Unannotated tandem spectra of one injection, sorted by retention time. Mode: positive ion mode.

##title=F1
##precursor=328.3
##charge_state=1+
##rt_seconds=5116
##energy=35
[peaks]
310.2 | 100%,
292.2 | 5%,
282.0 | 10%,
279.2 | 3%,
249.9 | 8%,
228.2 | 6%,
214.1 | 4%,
144.0 | 3%,
130.0 | 3%,
128.9 | 3%
END

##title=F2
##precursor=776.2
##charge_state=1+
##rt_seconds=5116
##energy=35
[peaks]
760.5 | 44%,
742.8 | 92%,
741.5 | 37%,
731.6 | 41%,
504.9 | 45%,
504.0 | 37%,
447.1 | 58%,
371.2 | 40%,
282.1 | 87%,
281.2 | 100%
END

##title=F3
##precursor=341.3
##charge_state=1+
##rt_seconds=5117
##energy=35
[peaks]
325.2 | 100%,
307.2 | 7%,
301.1 | 3%,
249.2 | 3%,
247.3 | 4%,
109.0 | 3%
END

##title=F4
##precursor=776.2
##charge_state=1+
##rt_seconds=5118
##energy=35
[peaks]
758.8 | 30%,
741.6 | 100%,
717.6 | 26%,
504.0 | 28%,
503.1 | 22%,
465.4 | 16%,
446.0 | 30%,
370.9 | 21%,
281.2 | 20%,
267.1 | 18%
END

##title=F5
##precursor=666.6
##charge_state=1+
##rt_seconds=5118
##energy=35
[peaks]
649.2 | 68%,
648.2 | 97%,
643.8 | 62%,
631.7 | 51%,
628.3 | 74%,
622.9 | 65%,
560.9 | 100%,
488.7 | 57%,
477.3 | 55%,
214.5 | 55%
END

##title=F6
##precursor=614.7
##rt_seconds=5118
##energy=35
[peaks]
597.1 | 60%,
596.2 | 100%,
568.0 | 35%,
565.1 | 24%,
561.2 | 29%,
560.0 | 23%,
510.1 | 25%,
308.3 | 41%,
307.2 | 94%,
283.3 | 24%
END

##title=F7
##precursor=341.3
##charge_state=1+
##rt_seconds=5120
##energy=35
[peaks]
325.2 | 100%,
307.2 | 4%,
301.2 | 3%,
247.2 | 3%
END

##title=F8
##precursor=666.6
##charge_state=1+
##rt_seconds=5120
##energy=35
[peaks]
666.6 | 16%,
649.4 | 100%,
648.3 | 72%,
630.7 | 26%,
606.8 | 30%,
604.1 | 16%,
578.7 | 64%,
506.5 | 17%,
354.9 | 19%,
352.9 | 19%
END

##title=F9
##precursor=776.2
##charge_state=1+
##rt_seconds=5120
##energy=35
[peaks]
759.6 | 21%,
746.2 | 17%,
741.6 | 100%,
503.9 | 50%,
502.9 | 20%,
429.6 | 29%,
371.0 | 20%,
367.2 | 18%,
282.0 | 42%,
281.0 | 56%
END

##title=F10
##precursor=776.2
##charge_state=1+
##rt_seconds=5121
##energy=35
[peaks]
760.2 | 66%,
750.7 | 35%,
742.4 | 70%,
674.3 | 45%,
504.8 | 32%,
445.8 | 41%,
431.1 | 40%,
428.8 | 35%,
283.0 | 94%,
281.0 | 100%
END

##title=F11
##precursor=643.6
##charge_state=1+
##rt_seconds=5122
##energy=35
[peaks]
628.3 | 40%,
625.2 | 100%,
608.1 | 32%,
599.4 | 40%,
598.0 | 42%,
454.9 | 38%,
439.4 | 38%,
395.4 | 32%,
372.0 | 33%,
336.4 | 79%
END

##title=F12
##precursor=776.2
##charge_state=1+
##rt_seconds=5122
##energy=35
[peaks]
759.9 | 27%,
759.0 | 66%,
741.8 | 100%,
741.2 | 27%,
519.9 | 28%,
503.9 | 73%,
445.1 | 28%,
372.1 | 28%,
282.2 | 33%,
281.1 | 51%
END

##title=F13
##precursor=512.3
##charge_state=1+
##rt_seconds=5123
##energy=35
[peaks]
512.4 | 24%,
495.3 | 45%,
494.6 | 100%,
493.7 | 57%,
470.9 | 32%,
455.5 | 37%,
445.4 | 41%,
421.4 | 24%,
344.9 | 26%,
203.6 | 24%
END

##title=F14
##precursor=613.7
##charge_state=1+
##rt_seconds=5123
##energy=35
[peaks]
597.2 | 63%,
596.2 | 89%,
579.1 | 22%,
573.2 | 22%,
568.4 | 48%,
560.2 | 28%,
556.4 | 22%,
443.4 | 30%,
307.3 | 100%,
283.4 | 29%
END

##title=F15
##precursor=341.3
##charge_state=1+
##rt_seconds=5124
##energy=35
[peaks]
323.2 | 100%,
305.2 | 4%,
299.2 | 3%,
247.3 | 7%,
245.2 | 2%,
231.1 | 4%,
149.0 | 3%,
135.1 | 6%,
120.9 | 5%,
109.0 | 3%
END

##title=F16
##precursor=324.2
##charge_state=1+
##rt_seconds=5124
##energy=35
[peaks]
268.1 | 100%,
212.1 | 2%
END

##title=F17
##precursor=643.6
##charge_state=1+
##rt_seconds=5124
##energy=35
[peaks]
643.7 | 16%,
625.4 | 48%,
623.2 | 17%,
612.2 | 17%,
517.7 | 19%,
397.6 | 14%,
373.2 | 15%,
336.2 | 44%,
335.4 | 100%,
309.2 | 14%
END

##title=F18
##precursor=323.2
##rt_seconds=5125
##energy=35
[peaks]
305.2 | 44%,
268.1 | 100%,
247.2 | 8%,
245.2 | 9%,
183.1 | 13%,
169.0 | 8%,
162.9 | 8%,
148.9 | 9%,
134.9 | 15%,
121.0 | 11%
END

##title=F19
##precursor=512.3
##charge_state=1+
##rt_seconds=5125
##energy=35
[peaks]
502.8 | 39%,
495.2 | 100%,
494.1 | 63%,
491.1 | 29%,
468.6 | 32%,
467.9 | 24%,
406.4 | 27%,
393.9 | 19%,
382.3 | 34%,
283.0 | 23%
END

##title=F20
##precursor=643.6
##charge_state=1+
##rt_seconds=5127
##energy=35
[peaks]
643.8 | 32%,
626.3 | 17%,
625.4 | 100%,
613.9 | 27%,
598.4 | 19%,
397.0 | 18%,
365.3 | 29%,
336.3 | 25%,
335.5 | 47%,
273.1 | 18%
END

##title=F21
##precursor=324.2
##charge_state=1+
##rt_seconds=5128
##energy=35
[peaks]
268.1 | 100%,
212.0 | 5%
END

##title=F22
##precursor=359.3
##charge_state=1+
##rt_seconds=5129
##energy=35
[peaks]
342.1 | 3%,
341.2 | 100%,
337.5 | 2%,
323.3 | 6%,
265.2 | 12%,
251.1 | 18%,
247.1 | 3%,
245.1 | 2%,
122.9 | 3%,
120.9 | 4%
END

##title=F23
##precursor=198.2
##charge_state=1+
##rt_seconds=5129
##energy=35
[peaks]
120.9 | 66%,
114.0 | 36%,
110.9 | 42%,
106.9 | 56%,
96.8 | 100%,
94.9 | 48%,
92.9 | 53%,
82.9 | 92%,
80.9 | 54%,
68.9 | 57%
END

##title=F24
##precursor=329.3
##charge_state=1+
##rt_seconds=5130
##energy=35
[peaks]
311.2 | 100%,
297.2 | 4%,
288.0 | 4%,
283.2 | 5%,
255.2 | 6%,
252.9 | 12%,
250.8 | 7%,
229.1 | 6%,
174.8 | 4%,
130.7 | 3%
END

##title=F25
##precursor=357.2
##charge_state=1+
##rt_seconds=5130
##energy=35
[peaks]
341.3 | 100%,
340.6 | 6%,
331.1 | 3%,
328.2 | 3%,
323.1 | 5%,
265.3 | 9%,
251.2 | 19%,
247.2 | 5%,
150.9 | 3%,
149.1 | 3%
END

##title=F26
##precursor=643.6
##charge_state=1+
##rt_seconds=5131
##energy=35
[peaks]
627.5 | 47%,
626.9 | 100%,
599.4 | 51%,
584.6 | 40%,
439.0 | 29%,
371.2 | 29%,
363.2 | 45%,
351.4 | 41%,
335.4 | 95%,
307.1 | 39%
END

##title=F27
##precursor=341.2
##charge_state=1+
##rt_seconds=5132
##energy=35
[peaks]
324.2 | 100%,
314.2 | 3%,
306.2 | 5%,
300.2 | 3%,
296.6 | 6%,
293.2 | 3%,
248.2 | 5%,
173.0 | 2%,
136.0 | 4%,
134.8 | 5%
END

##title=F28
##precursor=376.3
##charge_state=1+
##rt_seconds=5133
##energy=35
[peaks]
367.1 | 10%,
359.3 | 36%,
358.6 | 91%,
341.3 | 100%,
330.2 | 16%,
327.2 | 19%,
308.3 | 17%,
305.3 | 12%,
264.4 | 13%,
166.2 | 9%
END

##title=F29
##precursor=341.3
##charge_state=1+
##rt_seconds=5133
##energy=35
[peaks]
324.2 | 100%,
323.6 | 7%,
306.2 | 6%,
300.2 | 2%,
293.3 | 4%,
248.2 | 5%,
246.2 | 3%,
136.1 | 3%,
134.9 | 5%,
121.0 | 4%
END

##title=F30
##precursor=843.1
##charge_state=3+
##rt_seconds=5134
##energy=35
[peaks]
824.8 | 95%,
824.1 | 36%,
806.2 | 55%,
797.6 | 66%,
796.0 | 69%,
785.4 | 100%,
671.0 | 72%,
440.9 | 99%,
440.3 | 63%,
295.2 | 38%
END

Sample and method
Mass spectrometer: LTQ-FT (Thermo Fisher Scientific)
This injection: blank injection
Data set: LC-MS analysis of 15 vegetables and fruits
